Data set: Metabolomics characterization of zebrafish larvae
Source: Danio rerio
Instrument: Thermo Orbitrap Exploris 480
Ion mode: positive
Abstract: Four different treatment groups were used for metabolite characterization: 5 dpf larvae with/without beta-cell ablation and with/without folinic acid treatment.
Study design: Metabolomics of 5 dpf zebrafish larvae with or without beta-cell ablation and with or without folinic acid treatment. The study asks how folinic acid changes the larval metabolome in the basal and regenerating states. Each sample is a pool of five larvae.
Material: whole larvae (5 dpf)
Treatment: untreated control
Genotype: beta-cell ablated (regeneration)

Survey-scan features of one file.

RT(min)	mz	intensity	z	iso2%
0.54	128.904	8.0e4	-	-
1.09	101.107	4.2e5	-	-
1.09	307.097	2.8e5	-	-
1.09	203.121	1.9e5	-	-
1.09	399.123	1.3e5	-	-
1.10	322.186	1.0e5	1	-
1.11	152.057	3.7e5	-	-
1.11	163.133	2.1e5	-	-
1.11	708.513	1.0e5	1	-
1.14	175.090	1.9e5	1	5
1.14	159.113	1.3e5	1	-
1.15	501.359	8.3e4	-	-
1.21	822.594	8.6e4	-	-
1.25	230.140	7.9e4	-	-
1.26	118.086	5.5e5	1	-
1.31	158.096	2.6e5	-	-
1.31	89.107	1.6e5	-	-
1.34	85.076	3.8e5	-	-
1.34	124.087	3.7e5	-	-
1.34	98.071	2.9e5	-	-
1.45	85.076	3.4e5	-	-
1.45	98.071	1.8e5	-	-
1.50	246.206	5.1e5	-	-
1.58	252.109	1.4e5	-	-
1.59	98.071	2.5e5	-	-
1.59	101.071	1.6e5	-	-
1.60	162.907	8.3e4	-	-
1.64	118.086	5.7e5	-	-
1.69	231.006	9.8e4	-	-
1.72	346.332	1.2e5	-	-
1.74	124.087	6.8e5	-	-
1.74	85.076	5.1e5	-	-
1.74	242.981	4.0e5	1	-
1.74	98.071	3.4e5	-	-
1.74	332.331	1.0e5	1	-
1.75	289.133	1.1e5	1	-
1.76	302.128	1.2e5	-	-
1.78	238.026	3.0e5	1	5
1.78	668.099	1.7e5	1	16
1.78	220.999	1.4e5	-	-
1.78	141.042	9.1e4	-	-
1.78	883.135	8.9e4	1	33
1.79	448.107	3.6e5	1	9
1.79	878.180	2.9e5	1	26
1.81	446.375	8.5e4	-	-
1.82	483.091	1.5e5	1	-
1.82	427.357	8.9e4	-	-
1.84	344.226	1.4e5	-	-
1.84	135.055	1.4e5	-	-
1.84	249.065	9.4e4	-	-
1.84	232.039	8.3e4	-	-
1.85	416.268	4.8e5	1	-
1.85	182.081	2.2e5	-	-
1.85	516.209	1.5e5	1	-
1.85	428.364	1.2e5	-	-
1.85	330.210	1.1e5	-	-
1.85	245.048	8.1e4	-	-
1.86	153.048	3.8e5	1	5
1.86	250.032	3.3e5	1	8
1.86	285.081	3.3e5	1	-
1.86	336.311	2.7e5	1	-
1.86	233.005	2.7e5	-	-
1.86	319.284	2.6e5	1	-
1.86	444.299	1.8e5	1	-
1.86	364.342	1.2e5	1	-
1.86	301.119	1.0e5	-	-
1.87	287.096	7.5e5	1	4
1.87	460.294	6.0e5	1	-
1.87	318.054	4.4e5	1	5
1.87	341.178	4.2e5	1	-
1.87	380.337	2.6e5	1	-
1.87	488.325	2.5e5	1	-
1.87	363.311	2.0e5	1	-
1.87	307.039	1.6e5	1	-
1.87	323.168	9.6e4	-	-
1.87	347.316	7.8e4	-	-
1.88	504.321	5.2e5	1	-
1.88	344.189	4.3e5	1	-
1.88	327.163	4.1e5	1	-
1.88	294.043	3.9e5	1	-
1.88	468.390	3.9e5	1	-
1.88	424.364	3.3e5	1	-
1.88	548.346	2.1e5	1	-
1.88	532.352	1.8e5	1	-
1.88	309.054	1.8e5	1	-
1.88	408.368	1.6e5	1	-
1.88	452.395	1.5e5	1	-
1.88	309.152	1.2e5	-	-
1.88	663.454	8.2e4	1	-
1.90	512.416	2.3e5	1	-
1.90	860.571	2.1e5	1	22
1.90	458.234	1.8e5	1	-
1.90	496.421	1.4e5	1	-
1.90	592.373	1.2e5	1	-
1.90	447.382	8.2e4	1	-
1.90	576.378	8.0e4	1	-
1.91	511.345	3.9e5	1	-
1.91	528.372	3.1e5	1	13
1.91	311.237	1.3e5	-	-
1.91	378.267	1.2e5	-	-
